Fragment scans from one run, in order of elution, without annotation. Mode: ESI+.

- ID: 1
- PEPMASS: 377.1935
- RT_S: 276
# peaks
95.0480=12.7%
107.0030=15.1%
107.0502=24.2%
134.9161=10.9%
135.0798=100.0%
135.1050=16.3%
136.0831=26.8%
143.0874=11.1%
161.0928=13.3%
184.9510=10.7%
198.0036=13.9%
209.1575=32.7%
220.9596=13.9%
255.9537=12.7%
261.0609=10.9%
284.9895=12.5%
331.2197=19.0%
332.2153=12.5%

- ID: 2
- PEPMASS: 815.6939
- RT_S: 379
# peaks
135.0016=10.2%
163.8750=11.0%
184.0726=100.0%
185.0814=15.5%
185.1566=7.8%
207.9966=9.3%
264.2664=11.6%
410.9227=8.3%
444.3355=8.0%
459.2966=11.1%
483.2094=9.0%
500.7790=8.0%
518.9023=11.6%
544.2679=11.9%
554.2092=7.8%
563.0229=9.5%
633.5906=12.5%
797.5257=9.0%

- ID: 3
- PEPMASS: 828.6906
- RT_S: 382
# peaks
77.0919=8.8%
91.0524=9.1%
98.1014=8.3%
140.0694=7.2%
165.0172=7.2%
184.0732=100.0%
205.0895=8.6%
215.1507=7.7%
233.0644=7.6%
264.2634=8.2%
282.2883=9.7%
448.7923=8.5%
618.6196=12.6%
625.5315=7.3%
630.6141=8.1%
641.0383=7.3%
647.7546=7.7%
687.6223=8.1%

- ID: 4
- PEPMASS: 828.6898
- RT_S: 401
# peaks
77.9671=7.4%
184.0731=100.0%
185.0838=4.8%
264.2714=13.5%
294.1154=5.0%
296.3012=5.8%
297.0990=5.1%
349.2024=4.9%
447.3367=5.2%
565.5731=5.2%
572.2297=6.0%
589.1044=4.9%
618.6305=5.9%
630.6235=5.8%
631.6169=6.9%
689.6522=5.7%
727.5849=5.0%
825.9897=5.1%

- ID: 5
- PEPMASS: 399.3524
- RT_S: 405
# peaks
82.9428=6.0%
85.0965=6.5%
98.1014=6.8%
121.0613=7.1%
173.0879=6.3%
207.0211=6.8%
214.9232=6.0%
263.2364=5.9%
265.2203=10.1%
280.2641=5.9%
284.1611=5.7%
284.2583=10.4%
296.1913=6.0%
296.2936=100.0%
296.3338=9.7%
297.3003=30.4%
298.2990=5.8%
335.2546=5.7%

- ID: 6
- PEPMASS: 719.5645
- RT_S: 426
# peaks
95.0820=6.2%
97.1036=3.5%
124.9989=3.9%
184.0725=100.0%
185.0757=6.4%
186.0788=4.1%
204.0932=4.5%
219.2134=3.7%
265.2562=10.8%
284.8816=3.5%
308.2963=6.8%
315.1290=4.1%
339.2870=6.5%
392.8550=3.7%
518.4937=3.6%
577.5172=41.2%
578.5286=14.3%
719.5645=8.0%

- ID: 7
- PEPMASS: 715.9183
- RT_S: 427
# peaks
126.0598=16.1%
168.0676=11.8%
184.0742=69.2%
204.0878=38.2%
205.0919=17.0%
282.2851=10.0%
325.2768=14.1%
366.1382=10.0%
443.1996=13.1%
444.2025=11.8%
520.5117=16.1%
569.2458=11.4%
575.5015=12.2%
577.5181=100.0%
577.6211=14.2%
578.5212=33.7%
698.5615=10.4%
713.5168=15.3%

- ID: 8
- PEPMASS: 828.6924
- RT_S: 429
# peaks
71.9043=3.5%
80.9706=3.1%
104.1072=5.9%
184.0731=100.0%
185.0743=5.8%
247.2415=3.5%
264.2699=11.4%
356.3485=3.3%
552.5076=3.1%
618.6124=3.9%
630.6242=7.0%
648.6237=7.5%
688.6326=3.8%
810.6661=3.7%
810.6848=3.1%

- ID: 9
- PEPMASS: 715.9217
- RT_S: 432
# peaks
168.0632=16.4%
184.0733=77.5%
186.0756=12.5%
204.0866=17.9%
239.2343=9.3%
264.2691=7.6%
321.1924=7.0%
392.9680=8.1%
411.2766=9.8%
532.2672=10.2%
569.2247=11.8%
575.4929=9.1%
577.5175=100.0%
578.5239=20.0%
579.5266=9.7%
596.3962=7.8%
596.4399=7.6%
673.4818=7.2%

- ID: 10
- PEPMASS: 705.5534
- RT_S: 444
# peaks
160.0452=14.2%
164.9355=14.9%
169.2005=12.5%
184.0731=100.0%
298.3031=17.9%
324.2928=12.9%
336.1330=11.3%
361.2623=11.8%
363.2426=15.9%
383.1539=13.1%
395.2437=15.1%
395.2727=12.5%
424.3139=12.0%
563.9531=11.1%
564.5314=56.6%
565.5518=24.4%
605.5516=30.1%
606.5558=14.2%

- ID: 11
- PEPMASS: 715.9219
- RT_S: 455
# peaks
138.0546=5.2%
139.0630=4.1%
184.0733=100.0%
186.0779=7.8%
195.0051=5.4%
204.0856=25.8%
264.2760=5.5%
276.1758=3.9%
282.2784=5.6%
349.2351=5.0%
361.2411=4.9%
366.1375=9.3%
490.5060=7.2%
518.4784=5.0%
520.5172=6.0%
577.5203=49.0%
577.5971=4.8%
578.5164=19.4%

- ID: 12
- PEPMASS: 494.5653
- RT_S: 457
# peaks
98.9834=7.0%
119.0813=10.1%
120.0768=7.3%
173.1165=8.1%
199.1238=7.3%
224.0995=7.6%
225.0438=7.1%
233.0640=7.7%
237.0686=7.6%
273.0529=7.7%
310.9089=7.7%
312.9839=7.8%
379.2640=7.8%
383.1217=9.5%
445.2948=9.2%
453.3764=8.9%
459.2745=8.0%
494.5645=100.0%

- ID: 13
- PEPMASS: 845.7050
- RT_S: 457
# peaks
184.0736=100.0%
185.0791=15.7%
282.2741=7.9%
299.2618=8.6%
352.2878=7.9%
451.4273=8.6%
472.1433=8.3%
506.2779=11.4%
512.1892=11.4%
569.2366=8.3%
580.5273=8.1%
644.6317=13.1%
661.6132=42.8%
663.6240=8.1%
663.6598=8.3%
666.6384=14.3%
684.6647=9.4%
815.4131=8.2%

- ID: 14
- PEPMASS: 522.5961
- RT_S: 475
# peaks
109.1168=10.6%
140.0693=11.2%
155.0100=11.2%
159.0732=11.7%
176.1058=9.2%
177.1601=9.7%
191.1412=12.3%
209.1373=10.8%
235.1598=10.1%
244.2599=10.6%
264.2675=15.9%
281.2666=10.4%
286.3096=12.8%
305.2153=11.0%
327.2017=10.4%
347.2359=9.3%
425.3925=15.0%
522.5964=100.0%

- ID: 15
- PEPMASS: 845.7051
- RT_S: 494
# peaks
104.1069=4.9%
133.0498=5.5%
145.0484=9.1%
184.0728=100.0%
185.0747=10.4%
204.0850=13.0%
253.2775=4.9%
282.2747=4.9%
299.2562=16.5%
305.2452=8.1%
603.5269=5.1%
618.2336=5.1%
661.6145=35.2%
662.6178=8.5%
667.6389=5.3%
684.6474=7.8%
685.6591=6.2%
845.7128=8.7%

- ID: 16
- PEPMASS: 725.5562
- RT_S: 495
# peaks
86.1006=11.6%
111.1130=12.0%
125.0035=11.1%
138.0546=21.5%
184.0727=100.0%
185.0749=14.8%
186.0772=16.5%
187.0845=12.8%
204.0895=20.5%
264.2677=16.8%
299.1475=11.5%
347.2654=11.6%
445.8446=11.3%
542.4876=38.5%
619.2030=11.5%
666.4797=40.6%
667.4832=24.3%
725.5640=16.8%

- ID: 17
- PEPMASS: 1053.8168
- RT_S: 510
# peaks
130.0521=9.6%
184.0733=16.5%
299.0450=9.8%
599.4894=11.4%
654.2218=9.8%
666.4833=12.8%
667.4879=13.2%
724.5162=10.3%
725.5565=100.0%
726.5549=75.4%
727.5668=18.3%
745.5715=9.9%
754.5994=10.3%
756.5719=11.9%
759.5695=10.1%
780.5801=9.8%
786.6234=11.4%
805.1229=10.9%

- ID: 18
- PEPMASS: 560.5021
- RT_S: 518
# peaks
113.0916=10.4%
135.0732=12.0%
146.0464=14.2%
171.1375=13.4%
191.0782=11.6%
198.1325=11.8%
207.1244=15.2%
232.1035=16.4%
238.1017=15.2%
293.2093=10.4%
317.2471=11.4%
360.2578=11.0%
375.2995=10.8%
391.7341=11.6%
400.3220=10.4%
475.7102=15.2%
518.4001=10.2%
560.5002=100.0%

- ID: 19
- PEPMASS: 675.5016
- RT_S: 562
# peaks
241.2559=16.0%
265.2866=13.1%
273.1486=14.9%
279.1838=12.9%
324.1849=13.1%
363.2594=13.4%
419.2815=16.3%
422.3275=14.5%
443.3261=12.5%
491.5647=16.0%
494.9155=13.8%
537.5101=12.5%
560.4833=12.7%
628.5328=13.8%
636.5317=13.1%
672.6318=22.7%
673.6364=37.6%
675.5035=100.0%

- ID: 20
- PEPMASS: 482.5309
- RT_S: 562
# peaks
122.1092=4.7%
167.1176=6.3%
175.1524=5.1%
212.2392=5.7%
226.2516=14.0%
230.2472=11.5%
254.2831=23.1%
257.3008=5.3%
258.2821=6.0%
259.2824=4.8%
276.8539=4.9%
286.3019=4.7%
319.2982=4.7%
439.3134=5.0%
464.5197=13.3%
465.5334=5.7%
480.5523=40.2%
482.5301=100.0%

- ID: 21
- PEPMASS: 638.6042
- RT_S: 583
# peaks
83.0514=15.4%
113.1358=14.8%
123.1157=23.7%
155.0103=15.8%
169.1691=14.2%
184.0733=18.9%
212.2621=12.4%
224.2336=12.8%
264.2670=100.0%
265.2683=17.0%
282.2791=26.6%
373.2761=12.4%
509.5530=16.8%
520.5014=13.2%
601.5413=15.0%
602.5707=14.2%
619.1785=15.4%
636.4911=12.2%

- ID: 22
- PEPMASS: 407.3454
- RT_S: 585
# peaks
130.1608=13.8%
172.1191=23.2%
184.0732=100.0%
184.0987=12.8%
185.0744=13.4%
205.0922=13.6%
209.0886=15.4%
209.1173=14.4%
209.1921=13.2%
264.1727=13.8%
264.2711=44.1%
265.2696=22.4%
278.1088=13.0%
326.2965=14.0%
345.2722=13.6%
371.3012=15.0%
405.2971=19.8%
405.3332=21.8%

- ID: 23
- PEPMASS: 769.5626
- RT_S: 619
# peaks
164.0058=9.6%
184.0734=100.0%
184.1013=10.3%
185.0771=9.9%
328.3320=7.7%
574.5587=8.3%
592.5593=13.2%
627.5334=25.3%
628.5333=23.6%
629.5428=29.6%
631.5667=12.9%
758.5702=23.6%
759.5587=10.5%
760.5764=19.4%
761.5912=9.5%
762.6012=11.9%
766.5727=33.9%
767.5828=20.9%

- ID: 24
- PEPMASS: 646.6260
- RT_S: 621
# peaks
109.1044=8.3%
121.1030=7.0%
123.1173=8.3%
125.0703=7.3%
202.1283=9.2%
215.1391=8.6%
252.2692=12.3%
262.3021=8.3%
264.2692=100.0%
265.2728=11.4%
282.2823=17.3%
296.7597=7.1%
303.2739=7.3%
394.2676=8.4%
510.4828=7.8%
632.6257=10.7%
644.3744=7.3%
646.6307=19.6%

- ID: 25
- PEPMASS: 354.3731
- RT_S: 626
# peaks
97.1017=8.7%
109.0980=8.4%
124.0917=10.4%
124.9978=8.1%
130.1221=8.3%
144.1663=9.4%
151.0708=9.4%
184.0764=14.0%
200.2024=8.5%
231.1349=10.3%
250.1292=9.6%
254.1501=9.3%
259.2108=9.8%
284.2965=34.3%
285.3005=23.2%
312.3231=8.4%
352.3026=16.8%
354.3728=100.0%

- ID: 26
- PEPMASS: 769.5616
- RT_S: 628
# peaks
184.0744=100.0%
574.5540=17.9%
575.5585=12.6%
592.5653=32.4%
593.5689=8.6%
625.5151=17.2%
626.5194=8.0%
627.5335=24.2%
629.5473=17.0%
630.5597=10.5%
631.5679=19.7%
754.6216=42.9%
755.6292=17.1%
758.5620=11.1%
761.5807=12.5%
766.5767=34.8%
766.6614=9.3%
767.5689=20.0%

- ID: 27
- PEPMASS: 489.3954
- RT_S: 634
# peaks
89.0604=64.1%
101.0731=47.0%
145.1039=47.9%
155.1047=50.4%
216.1932=47.9%
237.1519=53.9%
241.2716=57.3%
269.1426=60.7%
298.2824=45.3%
322.2484=45.3%
345.2430=55.6%
401.2614=47.0%
401.4047=50.4%
434.0921=46.2%
443.3977=52.2%
486.1419=46.2%
487.4655=49.6%
487.4986=100.0%

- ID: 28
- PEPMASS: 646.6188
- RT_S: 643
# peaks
95.0886=7.8%
155.1214=8.0%
213.1390=8.7%
252.2694=19.0%
253.2727=8.3%
260.1423=8.6%
262.2533=10.5%
264.2680=100.0%
265.2729=23.8%
276.2744=8.6%
282.2791=45.6%
283.2762=8.1%
347.1710=10.0%
441.2939=8.0%
614.6151=14.1%
643.5893=9.2%
644.6117=8.3%
646.6278=36.9%

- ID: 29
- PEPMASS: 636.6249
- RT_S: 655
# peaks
101.0724=19.1%
234.2311=11.7%
252.2668=15.7%
264.2694=100.0%
265.2752=28.7%
266.2766=19.6%
282.2798=26.2%
337.2753=15.2%
339.2903=21.1%
545.4138=11.8%
602.5297=12.2%
604.5387=15.2%
632.6186=12.7%
633.5034=17.9%
633.6191=14.0%
634.5453=11.8%
634.5961=32.9%
634.7245=16.1%

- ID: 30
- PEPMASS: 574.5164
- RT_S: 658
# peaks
62.9716=14.6%
95.0832=12.2%
106.0613=16.8%
121.0659=12.2%
123.0534=16.2%
152.1260=14.8%
193.1391=16.0%
215.1421=11.4%
256.2672=13.2%
305.2123=14.0%
311.3076=11.8%
344.1909=13.2%
522.1816=14.8%
528.4094=12.0%
536.5726=28.0%
571.6044=11.8%
572.5570=11.8%
574.5133=100.0%

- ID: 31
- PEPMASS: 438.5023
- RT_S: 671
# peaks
95.0849=27.3%
101.0749=13.9%
113.0977=21.4%
123.0818=11.5%
125.0035=13.0%
127.0857=12.1%
137.0880=10.8%
157.0762=11.2%
186.1883=12.1%
187.1089=10.6%
214.2133=12.3%
243.2858=10.0%
245.0277=11.2%
266.2506=13.2%
270.3106=13.6%
323.1617=10.0%
343.3094=12.8%
438.5009=100.0%

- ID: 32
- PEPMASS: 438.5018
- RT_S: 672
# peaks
60.9389=10.0%
86.0967=10.0%
91.0559=10.2%
107.0850=14.1%
121.0654=11.8%
124.0849=10.5%
135.1097=10.0%
143.0798=10.2%
179.1813=11.3%
227.1986=11.1%
242.2458=10.4%
261.1308=10.2%
297.2213=11.6%
349.3386=12.8%
396.4126=12.6%
435.2466=10.5%
436.3643=11.5%
438.5028=100.0%

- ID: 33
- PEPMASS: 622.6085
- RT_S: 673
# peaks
101.0708=22.8%
123.1126=13.8%
124.0827=11.1%
149.0957=11.5%
252.2709=11.1%
263.9750=11.1%
264.2699=100.0%
265.2731=28.5%
282.2821=28.7%
339.2806=11.3%
381.3065=12.8%
391.2452=11.1%
403.3652=11.7%
411.2562=12.8%
452.5258=11.3%
510.5490=12.6%
619.5847=15.7%
620.4413=13.4%

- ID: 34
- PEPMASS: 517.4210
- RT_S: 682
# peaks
92.0279=47.1%
107.0851=45.8%
133.1003=41.8%
145.0986=45.1%
147.1194=50.3%
149.1419=42.5%
153.1645=43.8%
164.1547=41.8%
189.1674=41.2%
225.1243=39.2%
248.2430=43.8%
253.1244=40.5%
254.2451=42.5%
471.3932=55.6%
502.3985=52.3%
514.5356=100.0%
515.3123=39.9%
515.5355=58.8%

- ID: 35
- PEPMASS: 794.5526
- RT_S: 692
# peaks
130.0961=12.0%
130.1611=22.1%
132.1036=29.6%
184.0737=100.0%
495.2661=15.5%
496.2750=13.2%
551.3271=29.9%
552.3255=12.3%
605.5451=13.2%
606.5543=14.3%
607.3884=29.9%
608.3938=19.9%
609.4010=11.2%
651.5432=10.2%
655.5686=14.6%
663.4561=51.8%
664.4623=12.7%
665.4645=10.1%

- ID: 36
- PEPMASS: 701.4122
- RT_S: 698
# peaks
83.0844=16.5%
122.1035=13.2%
162.0688=13.0%
184.0754=36.5%
227.2122=13.0%
245.1068=14.0%
251.1247=12.0%
279.2646=12.0%
326.2773=22.7%
337.2799=19.2%
338.2873=11.5%
339.2921=19.4%
431.0876=11.8%
563.5170=13.2%
584.9355=11.8%
605.5722=21.0%
698.7111=13.4%
701.4120=100.0%

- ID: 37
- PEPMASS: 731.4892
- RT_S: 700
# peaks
125.0012=3.2%
173.1560=3.4%
175.0969=3.2%
184.0725=51.2%
195.0019=3.4%
364.2857=4.4%
537.4847=4.8%
591.5383=5.1%
592.5380=3.3%
607.3853=3.4%
607.4200=3.9%
663.4491=4.1%
685.4360=6.9%
686.4398=100.0%
687.4429=78.0%
688.4461=27.9%
689.4478=5.1%
704.4443=4.1%

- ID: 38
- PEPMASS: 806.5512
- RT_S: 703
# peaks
101.0721=19.7%
111.1219=15.0%
139.0922=11.7%
140.0831=16.2%
141.1034=10.8%
142.0978=16.9%
143.0825=74.5%
143.1201=13.0%
144.0850=11.7%
144.1140=63.4%
145.1161=16.9%
145.1353=11.1%
148.0859=14.4%
184.0750=100.0%
254.1419=10.9%
625.5222=19.1%
765.3934=13.1%
803.6709=21.4%

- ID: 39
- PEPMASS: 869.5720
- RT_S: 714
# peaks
146.8930=8.2%
151.0783=11.0%
165.1102=15.9%
166.0963=10.5%
199.1156=10.2%
199.1689=13.0%
204.1194=17.4%
205.0866=12.0%
205.1081=13.5%
206.0899=8.9%
207.0956=8.5%
207.1247=100.0%
208.1116=36.5%
251.1552=10.0%
255.2291=8.7%
307.2748=10.5%
663.4456=10.0%
683.5985=8.4%

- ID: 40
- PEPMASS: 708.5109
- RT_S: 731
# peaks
95.0890=7.5%
104.1011=8.0%
184.0722=13.3%
251.1207=8.1%
255.2419=7.8%
439.1987=16.6%
494.9467=7.6%
495.2656=57.4%
496.2717=9.5%
497.2784=7.5%
551.3266=100.0%
552.3322=26.3%
553.3379=13.1%
607.3907=96.4%
608.3936=36.3%
663.4541=98.2%
664.4554=42.2%
665.4537=19.3%

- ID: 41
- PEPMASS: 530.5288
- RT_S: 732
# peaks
84.0619=14.1%
95.0832=14.9%
111.0964=17.4%
115.0725=17.4%
118.0880=20.3%
163.0339=14.9%
179.1022=15.1%
251.1649=15.4%
387.2462=14.6%
431.3546=15.1%
442.4107=16.4%
484.3858=14.9%
485.4381=25.1%
508.1549=14.6%
513.4562=16.1%
528.4936=14.9%
528.5552=34.1%
530.5311=100.0%

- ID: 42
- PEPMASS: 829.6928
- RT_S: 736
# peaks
165.1114=16.1%
167.0994=9.8%
173.1166=9.2%
184.0728=100.0%
184.1030=10.9%
186.1235=9.3%
264.2701=49.2%
265.2719=21.0%
282.2832=10.1%
312.3022=8.8%
537.5085=10.5%
618.6162=8.9%
630.6118=33.0%
632.6288=11.4%
648.6313=16.6%
649.6315=23.1%
689.6311=12.6%
810.6868=9.2%

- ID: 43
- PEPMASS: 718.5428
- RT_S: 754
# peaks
97.0981=9.3%
123.1173=7.5%
150.1321=7.4%
184.0732=100.0%
185.0767=13.6%
213.2223=8.5%
239.2372=17.4%
240.2416=8.3%
280.1217=7.2%
291.1946=9.9%
339.2833=7.7%
386.3318=8.7%
445.3885=9.1%
576.5157=12.6%
577.5211=37.9%
578.5215=19.6%
579.5317=8.6%
716.5418=10.5%

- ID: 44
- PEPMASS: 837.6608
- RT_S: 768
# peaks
133.0845=21.5%
146.9799=20.9%
184.0754=94.0%
207.9994=19.3%
221.0809=19.0%
239.0960=30.1%
281.0503=32.6%
299.0598=28.5%
333.1510=24.1%
356.0682=29.4%
357.0633=19.3%
371.1214=19.3%
431.3173=19.0%
536.4037=23.1%
537.5046=20.9%
652.6004=32.3%
835.6003=27.5%
837.6586=100.0%

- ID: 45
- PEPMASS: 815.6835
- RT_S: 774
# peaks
124.9997=11.8%
184.0742=100.0%
185.0777=9.9%
252.2671=9.7%
264.2690=61.9%
265.2734=27.6%
282.2728=10.8%
282.2940=11.7%
444.3365=10.9%
605.6173=10.3%
616.6002=26.1%
617.6094=24.2%
618.6141=22.3%
634.6134=28.6%
635.6115=20.2%
675.6320=12.2%
812.5924=10.9%
813.6328=11.6%

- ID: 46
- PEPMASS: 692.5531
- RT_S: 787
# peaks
49.9123=15.1%
116.0530=15.1%
124.0871=15.4%
124.9989=18.1%
137.1298=15.6%
184.0728=100.0%
185.0780=26.6%
187.1006=19.4%
227.1958=20.1%
264.2645=20.3%
309.2950=17.6%
415.2890=17.6%
466.5274=16.4%
551.4964=30.5%
552.5078=26.8%
651.6138=14.9%
689.6209=24.6%
692.5529=37.2%

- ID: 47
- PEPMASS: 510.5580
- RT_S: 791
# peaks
102.0643=17.3%
135.0103=16.4%
144.1398=13.8%
170.0774=16.2%
205.1059=14.7%
226.2797=14.7%
258.2753=17.8%
270.3174=17.1%
283.3209=18.7%
328.6912=14.0%
397.0341=14.4%
462.3118=15.1%
473.1581=16.9%
492.5468=16.2%
508.5432=48.0%
508.5771=100.0%
508.6889=15.6%
510.5578=96.0%

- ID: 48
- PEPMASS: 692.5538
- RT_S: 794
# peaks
154.1008=11.3%
184.0728=100.0%
184.1083=10.6%
204.0714=9.8%
243.2046=10.3%
247.2638=9.3%
281.2231=11.0%
281.3365=10.1%
283.0495=11.8%
326.2816=9.4%
383.2151=11.8%
466.5279=13.0%
523.4622=10.8%
531.1627=10.1%
551.5054=13.9%
552.5232=14.9%
628.6965=10.1%
692.5593=12.9%

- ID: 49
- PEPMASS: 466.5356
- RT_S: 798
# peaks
98.9835=26.3%
125.0020=21.2%
143.0041=15.1%
173.0278=16.7%
184.0730=62.4%
185.0727=16.4%
215.0574=16.9%
229.9370=15.1%
242.2899=20.2%
246.0777=16.9%
257.0838=15.6%
262.1314=18.0%
264.2660=15.1%
265.1352=16.4%
310.8743=16.7%
363.2290=15.9%
447.4624=19.6%
466.5366=100.0%

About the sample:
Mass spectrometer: maXis
Sample: run type: blank
Project: CF Sputum vs. Food
Tags: sputum
Accession: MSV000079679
